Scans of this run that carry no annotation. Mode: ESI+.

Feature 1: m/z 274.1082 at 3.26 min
130.066 : 100
158.061 : 23
131.069 : 21
109.026 : 15
115.056 : 15
118.079 : 15
128.043 : 14
111.059 : 11
272.090 : 11
124.027 : 10

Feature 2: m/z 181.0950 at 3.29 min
107.055 : 100
103.053 : 61
109.101 : 44
119.077 : 38
113.074 : 35
123.000 : 34
94.036 : 28
124.011 : 26
97.968 : 23
113.960 : 22

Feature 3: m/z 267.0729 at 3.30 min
134.063 : 100
130.061 : 89
113.065 : 63
93.043 : 57
144.077 : 56
117.052 : 52
112.022 : 51
107.081 : 49
141.055 : 48
265.119 : 48

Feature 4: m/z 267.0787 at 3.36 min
107.046 : 100
150.079 : 50
113.024 : 43
127.023 : 39
120.043 : 37
265.128 : 37
255.073 : 34
118.032 : 33
110.053 : 28
105.938 : 25

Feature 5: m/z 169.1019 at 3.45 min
95.053 : 100
93.038 : 43
98.058 : 36
107.044 : 32
99.061 : 29
108.051 : 26
123.052 : 19
106.071 : 17
111.042 : 16
126.023 : 9

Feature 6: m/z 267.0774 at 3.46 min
113.028 : 100
126.037 : 53
265.117 : 50
267.078 : 45
108.066 : 41
107.043 : 40
106.063 : 25
100.004 : 22
249.134 : 22
122.067 : 18

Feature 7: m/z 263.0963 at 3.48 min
263.094 : 100
107.047 : 15
122.067 : 14
134.055 : 8
133.068 : 7
100.091 : 6
139.094 : 6
102.051 : 5
119.062 : 5
227.808 : 5

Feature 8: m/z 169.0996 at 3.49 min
96.073 : 100
141.096 : 50
109.050 : 46
94.053 : 38
110.057 : 24
107.062 : 20

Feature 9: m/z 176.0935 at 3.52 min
103.049 : 100
130.064 : 75
91.034 : 68
104.048 : 44
77.033 : 39
129.057 : 38
93.057 : 37
121.077 : 34
118.044 : 33
128.083 : 33

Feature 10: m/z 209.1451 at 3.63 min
98.056 : 100
122.069 : 86
115.060 : 52
107.049 : 38
94.059 : 31
109.075 : 31
114.082 : 23
119.055 : 19
123.067 : 16
108.064 : 15

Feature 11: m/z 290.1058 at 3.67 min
130.063 : 100
290.110 : 43
125.068 : 29
108.081 : 20
163.109 : 16
288.087 : 14
135.913 : 14
149.062 : 14
107.044 : 14
94.013 : 13

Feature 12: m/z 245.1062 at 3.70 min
125.070 : 100
181.100 : 38
130.063 : 23
98.057 : 10
126.072 : 9
182.100 : 6
127.052 : 4
97.071 : 3
153.092 : 3
114.056 : 3

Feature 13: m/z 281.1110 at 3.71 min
281.114 : 100
123.076 : 38
279.086 : 15
122.072 : 10
110.068 : 6
262.115 : 5
95.064 : 4
254.176 : 3
135.066 : 2
159.060 : 2

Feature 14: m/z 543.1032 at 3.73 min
543.104 : 100
296.087 : 83
297.112 : 75
301.161 : 73
317.025 : 66
302.114 : 65
300.127 : 63
299.120 : 62
298.110 : 38
303.138 : 31

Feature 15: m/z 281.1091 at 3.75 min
281.108 : 100
123.079 : 42
122.070 : 10
124.085 : 5
279.093 : 5
108.060 : 4
95.061 : 2
109.074 : 2
139.013 : 2
263.139 : 2

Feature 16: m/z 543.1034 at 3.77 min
297.100 : 100
296.095 : 87
302.103 : 69
299.110 : 54
301.132 : 41
543.110 : 39
298.117 : 37
267.078 : 35
300.116 : 34
303.141 : 31

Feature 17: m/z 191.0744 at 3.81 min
103.051 : 100
115.054 : 75
107.046 : 73
105.069 : 37
109.026 : 36
104.057 : 34
131.047 : 31
91.051 : 31
117.070 : 30
125.024 : 25

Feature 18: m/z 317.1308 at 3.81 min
130.064 : 100
158.060 : 36
317.128 : 30
115.055 : 15
290.170 : 12
105.069 : 11
315.129 : 11
107.045 : 10
118.065 : 9
300.131 : 8

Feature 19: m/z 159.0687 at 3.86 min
130.065 : 100
103.053 : 48
102.046 : 20
131.062 : 13
115.054 : 10
104.054 : 8
129.053 : 5
128.051 : 5
133.926 : 4
146.089 : 4

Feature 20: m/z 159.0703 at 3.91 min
130.064 : 100
103.053 : 31
102.044 : 17
159.070 : 10
131.069 : 8
129.049 : 7
128.045 : 6
104.056 : 3
133.054 : 3
117.053 : 2

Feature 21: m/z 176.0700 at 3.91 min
130.065 : 100
103.051 : 55
102.046 : 14
104.057 : 9
158.056 : 8
131.063 : 8
128.047 : 7
117.060 : 6
129.050 : 5
118.064 : 5

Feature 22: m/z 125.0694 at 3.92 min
97.068 : 100
95.064 : 37
96.060 : 22

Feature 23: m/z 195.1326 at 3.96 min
107.055 : 100
106.996 : 60
100.069 : 59
95.061 : 52
123.081 : 51
135.081 : 44
105.036 : 36
104.044 : 31
109.073 : 31
166.065 : 26

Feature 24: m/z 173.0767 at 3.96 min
103.049 : 100
130.064 : 81
102.042 : 40
115.049 : 25
129.042 : 20
131.075 : 18
104.049 : 16
118.066 : 14
157.119 : 13
146.072 : 12

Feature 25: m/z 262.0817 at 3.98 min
103.050 : 100
120.047 : 71
117.056 : 54
260.137 : 52
115.053 : 50
145.995 : 50
112.016 : 49
128.059 : 49
99.093 : 47
102.979 : 45

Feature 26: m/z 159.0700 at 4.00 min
130.064 : 100
103.052 : 43
102.046 : 14
131.068 : 11
159.069 : 8
128.048 : 5
129.055 : 5
104.053 : 4
133.055 : 2

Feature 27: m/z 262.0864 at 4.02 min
130.064 : 100
102.946 : 51
145.070 : 43
109.075 : 42
107.949 : 40
129.050 : 39
111.123 : 34
121.049 : 34
108.055 : 33
106.050 : 32

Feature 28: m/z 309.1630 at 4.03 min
279.145 : 100
262.086 : 85
122.068 : 57
263.087 : 34
280.143 : 23
134.068 : 17
119.035 : 17
107.047 : 15
124.074 : 13
120.961 : 11

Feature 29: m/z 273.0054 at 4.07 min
130.063 : 100
158.062 : 37
126.066 : 23
107.061 : 21
111.053 : 19
122.060 : 19
151.098 : 19
115.050 : 18
103.044 : 17
131.120 : 17

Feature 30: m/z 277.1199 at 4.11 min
130.061 : 100
107.053 : 59
275.129 : 27
119.052 : 24
259.140 : 24
133.068 : 21
129.067 : 19
108.049 : 18
146.059 : 18
151.120 : 18

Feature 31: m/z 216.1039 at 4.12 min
130.063 : 100
103.050 : 45
131.064 : 16
158.062 : 15
102.044 : 15
107.055 : 10
136.039 : 9
104.051 : 9
159.103 : 6
120.049 : 6

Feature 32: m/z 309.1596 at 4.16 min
279.144 : 100
262.091 : 49
122.070 : 27
107.057 : 23
123.070 : 20
291.135 : 14
307.148 : 13
280.150 : 13
292.107 : 8
130.066 : 8

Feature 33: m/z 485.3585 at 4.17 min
485.361 : 100
317.128 : 83
318.129 : 24
130.065 : 11
102.090 : 11
277.119 : 10
302.209 : 7
118.076 : 6
288.123 : 6
468.215 : 5

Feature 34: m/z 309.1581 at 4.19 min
309.156 : 100
279.143 : 36
262.086 : 6
122.073 : 6
280.141 : 5
123.077 : 4
107.062 : 3
263.098 : 3
307.154 : 2
291.149 : 2

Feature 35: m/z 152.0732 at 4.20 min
109.072 : 100
111.063 : 49
95.061 : 43
103.051 : 38
110.058 : 38
135.094 : 33
102.946 : 32
123.078 : 27
148.979 : 21
107.059 : 17

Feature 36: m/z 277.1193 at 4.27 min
277.122 : 100
107.049 : 85
91.052 : 26
136.075 : 22
108.053 : 14
114.054 : 13
109.051 : 11
137.081 : 9
121.078 : 9
86.059 : 7

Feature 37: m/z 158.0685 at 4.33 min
130.064 : 100
103.052 : 52
102.043 : 15
131.069 : 7
128.050 : 7
104.054 : 4
129.055 : 4

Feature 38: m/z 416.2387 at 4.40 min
416.235 : 100
110.060 : 11
414.146 : 7
398.222 : 6
400.137 : 5
325.134 : 5
107.062 : 5
370.105 : 5
109.095 : 4
278.131 : 4

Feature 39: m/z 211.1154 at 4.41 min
115.051 : 100
113.033 : 46
125.063 : 43
121.070 : 31
122.082 : 30
140.044 : 23
135.091 : 22
131.059 : 21
141.101 : 21
94.061 : 20

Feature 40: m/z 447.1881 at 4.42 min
447.184 : 100
277.119 : 20
429.168 : 10
95.054 : 8
254.115 : 7
107.048 : 6
278.122 : 5
445.174 : 4
415.132 : 4
430.181 : 3

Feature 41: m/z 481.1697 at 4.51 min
295.107 : 100
123.079 : 67
277.106 : 65
479.180 : 60
288.091 : 49
337.206 : 48
462.147 : 44
110.071 : 42
449.150 : 37
305.011 : 35

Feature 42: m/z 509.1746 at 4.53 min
285.135 : 100
277.114 : 32
110.071 : 30
279.080 : 30
286.133 : 24
282.085 : 23
317.132 : 22
451.146 : 21
107.047 : 19
264.143 : 19

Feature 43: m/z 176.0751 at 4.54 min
130.065 : 100
103.052 : 42
131.067 : 11
158.059 : 11
102.045 : 9
104.054 : 7
128.048 : 3
133.060 : 3
129.051 : 3
120.081 : 2

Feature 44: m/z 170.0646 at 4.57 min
126.033 : 100
112.015 : 46
108.043 : 45
98.050 : 38
98.003 : 35
106.063 : 31
108.089 : 29
130.957 : 28
138.077 : 22
128.073 : 18

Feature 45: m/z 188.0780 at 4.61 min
130.065 : 100
97.008 : 88
106.065 : 81
99.023 : 76
103.050 : 61
140.050 : 58
170.063 : 56
139.046 : 54
107.072 : 46
138.033 : 45

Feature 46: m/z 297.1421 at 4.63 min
297.142 : 100
122.070 : 58
130.065 : 21
269.146 : 20
136.065 : 16
123.076 : 15
280.106 : 15
295.121 : 13
120.042 : 6
106.063 : 5

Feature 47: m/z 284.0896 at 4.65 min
130.065 : 100
110.073 : 28
158.062 : 16
159.068 : 15
131.067 : 15
115.056 : 14
103.050 : 14
268.102 : 14
120.079 : 12
265.058 : 11

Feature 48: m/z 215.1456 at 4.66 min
110.059 : 100
107.050 : 67
103.052 : 24
141.116 : 22
92.043 : 18
101.063 : 16
108.075 : 15
111.037 : 14
102.045 : 13
142.052 : 13

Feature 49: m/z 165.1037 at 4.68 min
109.074 : 100
105.059 : 93
104.041 : 91
106.080 : 85
121.077 : 55
130.063 : 55
123.097 : 50
108.046 : 47
91.047 : 42
149.081 : 39

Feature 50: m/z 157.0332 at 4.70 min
130.064 : 100
103.048 : 43
102.043 : 37
94.038 : 14
128.049 : 11
125.001 : 10
131.066 : 10
97.010 : 9
129.052 : 5
104.049 : 5

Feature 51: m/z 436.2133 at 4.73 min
436.209 : 100
281.093 : 12
434.175 : 10
391.223 : 7
390.210 : 6
280.067 : 6
118.066 : 5
408.211 : 5
305.071 : 4
375.134 : 4

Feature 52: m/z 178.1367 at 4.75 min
130.064 : 100
103.052 : 45
178.135 : 35
131.068 : 30
108.077 : 17
104.056 : 15
158.061 : 12
121.072 : 11
102.047 : 9
109.078 : 9

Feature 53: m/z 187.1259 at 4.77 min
115.055 : 100
117.059 : 79
103.051 : 69
170.069 : 62
130.065 : 58
143.071 : 55
128.047 : 51
99.023 : 49
118.071 : 42
160.069 : 42

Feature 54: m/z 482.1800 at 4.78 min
314.048 : 100
412.136 : 77
355.065 : 71
435.148 : 71
480.227 : 70
413.144 : 67
438.162 : 59
452.196 : 59
301.103 : 55
356.078 : 53

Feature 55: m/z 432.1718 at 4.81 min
432.174 : 100
302.109 : 52
123.078 : 25
414.166 : 20
303.116 : 18
415.170 : 9
130.071 : 6
103.050 : 6
430.162 : 5
327.126 : 4

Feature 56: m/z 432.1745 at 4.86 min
432.171 : 100
302.113 : 91
123.079 : 40
303.110 : 20
414.160 : 19
304.104 : 8
312.092 : 6
285.079 : 6
415.157 : 4
286.087 : 3

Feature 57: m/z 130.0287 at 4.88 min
112.019 : 100
103.073 : 15
113.005 : 3
55.003 : 3

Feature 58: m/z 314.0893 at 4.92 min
130.053 : 100
112.030 : 79
298.121 : 79
281.104 : 68
297.124 : 68
125.002 : 66
128.044 : 61
272.043 : 61
94.040 : 60
279.083 : 58

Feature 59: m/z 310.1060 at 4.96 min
130.060 : 100
112.019 : 93
294.138 : 41
308.167 : 38
292.101 : 31
108.074 : 29
158.061 : 29
109.051 : 27
122.062 : 23
123.082 : 22

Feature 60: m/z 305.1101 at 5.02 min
277.113 : 100
123.081 : 36
103.055 : 33
303.134 : 33
130.065 : 31
289.112 : 29
97.003 : 28
146.061 : 22
278.108 : 22
122.072 : 22

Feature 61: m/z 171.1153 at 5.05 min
98.092 : 100
102.046 : 92
126.087 : 68
97.059 : 67
123.052 : 62
129.044 : 51
114.115 : 45
103.047 : 35
114.045 : 33
99.087 : 32

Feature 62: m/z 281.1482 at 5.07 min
281.148 : 100
130.067 : 27
147.094 : 7
265.094 : 7
103.052 : 6
264.109 : 5
158.063 : 5
131.066 : 5
132.066 : 4
122.070 : 4

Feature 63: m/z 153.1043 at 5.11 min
123.089 : 100
107.058 : 98
135.090 : 69
95.053 : 36
108.044 : 35
97.068 : 31
124.065 : 28
120.069 : 27
153.101 : 25
136.041 : 8

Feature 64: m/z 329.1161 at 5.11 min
109.076 : 100
123.077 : 40
130.061 : 34
110.072 : 32
267.165 : 24
283.165 : 23
124.082 : 23
146.063 : 22
111.080 : 20
327.153 : 19

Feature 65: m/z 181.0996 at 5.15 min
121.069 : 100
94.060 : 22
103.056 : 21
105.051 : 19
153.097 : 18
122.066 : 16
91.052 : 15
120.063 : 15
104.047 : 12
106.065 : 12

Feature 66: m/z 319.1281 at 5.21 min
319.131 : 100
301.118 : 33
130.067 : 12
302.121 : 7
265.099 : 5
158.059 : 5
283.111 : 4
300.098 : 3
182.087 : 2
299.114 : 2

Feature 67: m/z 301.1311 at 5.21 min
130.066 : 100
144.081 : 28
103.056 : 26
131.066 : 20
123.097 : 15
128.056 : 12
147.052 : 11
159.060 : 11
283.123 : 10
284.132 : 9

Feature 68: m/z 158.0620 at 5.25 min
130.063 : 100
103.050 : 46
102.045 : 43
128.047 : 11
158.060 : 10
129.061 : 9
131.067 : 8
104.060 : 7
112.108 : 4
100.067 : 4

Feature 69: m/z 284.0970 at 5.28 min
130.063 : 100
267.087 : 93
158.059 : 62
268.090 : 25
103.048 : 18
159.063 : 14
131.063 : 10
123.079 : 9
110.066 : 9
104.054 : 8

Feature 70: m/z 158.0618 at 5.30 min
130.064 : 100
103.050 : 34
102.045 : 20
158.059 : 12
128.047 : 11
112.065 : 9
104.050 : 9
117.051 : 8
105.063 : 7
131.072 : 5

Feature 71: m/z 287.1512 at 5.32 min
287.151 : 100
271.111 : 11
267.086 : 8
130.065 : 6
123.077 : 4
268.095 : 3
139.099 : 3
115.052 : 2
272.103 : 2
104.053 : 2

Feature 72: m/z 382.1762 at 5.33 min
382.175 : 100
130.067 : 24
364.172 : 16
158.062 : 12
95.024 : 6
380.155 : 5
131.093 : 5
320.151 : 5
366.126 : 5
164.099 : 3

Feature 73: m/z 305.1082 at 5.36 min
305.109 : 100
277.112 : 37
123.076 : 14
122.069 : 7
278.114 : 5
130.064 : 4
97.008 : 4
107.063 : 3
279.118 : 3
287.129 : 3

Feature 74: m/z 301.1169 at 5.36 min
123.078 : 100
301.120 : 61
130.064 : 10
124.083 : 8
144.081 : 5
122.072 : 4
108.058 : 3
261.123 : 3
95.057 : 3
109.071 : 3

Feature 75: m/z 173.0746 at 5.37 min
130.063 : 100
103.051 : 96
102.043 : 83
129.053 : 28
95.058 : 18
133.050 : 16
91.051 : 14
98.091 : 12
97.060 : 11
128.048 : 10

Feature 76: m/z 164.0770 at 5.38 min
107.058 : 100
109.079 : 80
104.050 : 51
113.034 : 49
121.073 : 44
108.066 : 37
123.081 : 31
122.075 : 29
137.099 : 29
130.064 : 28

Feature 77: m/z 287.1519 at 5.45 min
287.150 : 100
122.071 : 9
271.109 : 8
103.050 : 6
123.081 : 6
267.090 : 3
139.099 : 3
130.062 : 2
253.096 : 2
268.095 : 1

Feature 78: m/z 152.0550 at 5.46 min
109.072 : 100
106.060 : 37
134.057 : 34
121.071 : 33
94.079 : 23
115.051 : 22
135.090 : 22
150.076 : 22
108.085 : 20
96.068 : 19

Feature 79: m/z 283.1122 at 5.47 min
267.087 : 100
130.064 : 67
281.108 : 58
158.063 : 14
131.067 : 13
266.115 : 10
115.077 : 8
105.033 : 7
264.080 : 7
255.108 : 7

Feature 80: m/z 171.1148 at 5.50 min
98.094 : 100
114.089 : 77
97.062 : 36
102.042 : 36
91.048 : 26
95.057 : 22
126.086 : 17
113.027 : 13
129.070 : 9
137.062 : 9

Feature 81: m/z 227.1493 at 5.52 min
125.070 : 100
114.096 : 49
121.071 : 36
116.045 : 32
129.040 : 21
108.056 : 20
130.057 : 18
103.074 : 18
143.074 : 13
94.052 : 13

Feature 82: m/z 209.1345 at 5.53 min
105.045 : 100
115.052 : 85
94.021 : 27
110.062 : 25
103.046 : 19
109.059 : 19
97.081 : 17
121.071 : 17
132.073 : 16
91.042 : 16

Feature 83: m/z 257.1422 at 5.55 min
122.069 : 100
130.064 : 85
91.048 : 57
115.051 : 54
107.047 : 39
139.095 : 34
123.080 : 32
182.093 : 31
211.079 : 22
99.010 : 21

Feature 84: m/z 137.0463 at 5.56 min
120.041 : 100
121.069 : 42
55.881 : 24
83.207 : 18
124.556 : 17
120.499 : 14
119.374 : 12
116.400 : 8
120.566 : 7

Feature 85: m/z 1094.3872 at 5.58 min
575.156 : 100
576.157 : 49
852.279 : 23
853.269 : 17
834.263 : 16
835.268 : 16
836.279 : 12
333.050 : 12
315.044 : 9
577.157 : 9

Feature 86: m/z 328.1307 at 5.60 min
130.062 : 100
129.058 : 67
133.052 : 46
328.133 : 39
123.077 : 38
326.169 : 37
107.050 : 28
110.073 : 21
158.060 : 17
308.102 : 14

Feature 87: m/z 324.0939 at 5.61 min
130.066 : 100
123.074 : 48
158.060 : 46
122.070 : 46
159.073 : 24
110.068 : 23
307.125 : 20
305.115 : 17
306.122 : 16
114.087 : 15

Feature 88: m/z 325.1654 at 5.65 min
325.168 : 100
130.064 : 25
123.077 : 19
122.072 : 14
107.047 : 8
133.048 : 8
323.132 : 7
129.055 : 6
308.141 : 5
105.055 : 5

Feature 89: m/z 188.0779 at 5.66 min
130.066 : 100
115.052 : 81
116.056 : 31
103.054 : 30
143.068 : 22
117.058 : 18
120.077 : 15
118.059 : 10
128.041 : 10
89.037 : 10

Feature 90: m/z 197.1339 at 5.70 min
115.053 : 100
100.073 : 85
124.110 : 70
98.054 : 41
141.136 : 34
109.082 : 23
125.065 : 23
97.072 : 21
169.130 : 19
121.077 : 18

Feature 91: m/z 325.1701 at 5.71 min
325.168 : 100
123.078 : 19
122.068 : 17
110.070 : 9
130.065 : 7
139.096 : 5
102.038 : 4
295.152 : 4
280.144 : 4
308.118 : 3

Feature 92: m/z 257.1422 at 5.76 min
257.139 : 100
122.069 : 18
91.052 : 16
139.096 : 13
110.076 : 4
123.078 : 4
130.066 : 4
107.049 : 3
92.055 : 3
102.092 : 2

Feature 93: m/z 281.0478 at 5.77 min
123.082 : 100
122.067 : 33
262.120 : 26
263.133 : 24
102.041 : 22
103.050 : 21
279.152 : 20
265.094 : 19
110.050 : 18
101.075 : 15

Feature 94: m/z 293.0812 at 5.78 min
122.080 : 100
123.090 : 88
121.074 : 60
107.057 : 56
95.056 : 49
107.002 : 45
109.074 : 26
291.156 : 20
229.087 : 18
110.062 : 17

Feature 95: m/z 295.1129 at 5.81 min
122.082 : 100
103.052 : 67
91.049 : 50
130.063 : 43
121.077 : 41
123.090 : 38
95.057 : 33
107.056 : 27
106.999 : 26
120.074 : 23

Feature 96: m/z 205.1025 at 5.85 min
120.079 : 100
103.052 : 94
91.050 : 23
114.042 : 13
132.080 : 12
104.057 : 10
121.082 : 9
130.063 : 8
117.058 : 7
131.048 : 7

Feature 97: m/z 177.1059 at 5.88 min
130.065 : 100
103.052 : 49
102.045 : 14
131.066 : 14
158.060 : 7
104.053 : 7
128.049 : 4
129.050 : 4
120.073 : 3

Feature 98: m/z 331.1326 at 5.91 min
331.129 : 100
313.121 : 28
329.118 : 23
314.119 : 12
130.066 : 11
169.074 : 6
158.064 : 6
157.073 : 5
131.071 : 3
115.050 : 3

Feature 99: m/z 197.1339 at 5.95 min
98.056 : 100
124.110 : 61
100.075 : 30
97.034 : 12
169.132 : 11
141.138 : 10
154.076 : 10
99.060 : 10
109.085 : 6
125.109 : 5

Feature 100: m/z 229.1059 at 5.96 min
115.053 : 100
154.066 : 94
182.086 : 66
107.051 : 37
181.078 : 36
155.073 : 32
116.054 : 32
130.063 : 31
121.073 : 23
137.104 : 17

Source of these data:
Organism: Bacteria (unidentified marine isolate)
MS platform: micrOTOF-Q II
Preparation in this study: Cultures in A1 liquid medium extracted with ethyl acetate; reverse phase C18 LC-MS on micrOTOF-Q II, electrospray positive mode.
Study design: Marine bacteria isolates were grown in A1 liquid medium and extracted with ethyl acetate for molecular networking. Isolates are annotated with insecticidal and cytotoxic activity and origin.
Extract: ethyl acetate
Method: C18 reverse phase, ESI positive, micrOTOF-Q II
Insecticidal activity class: C
Material: bacterial culture extract
Medium: A1 liquid medium
Title: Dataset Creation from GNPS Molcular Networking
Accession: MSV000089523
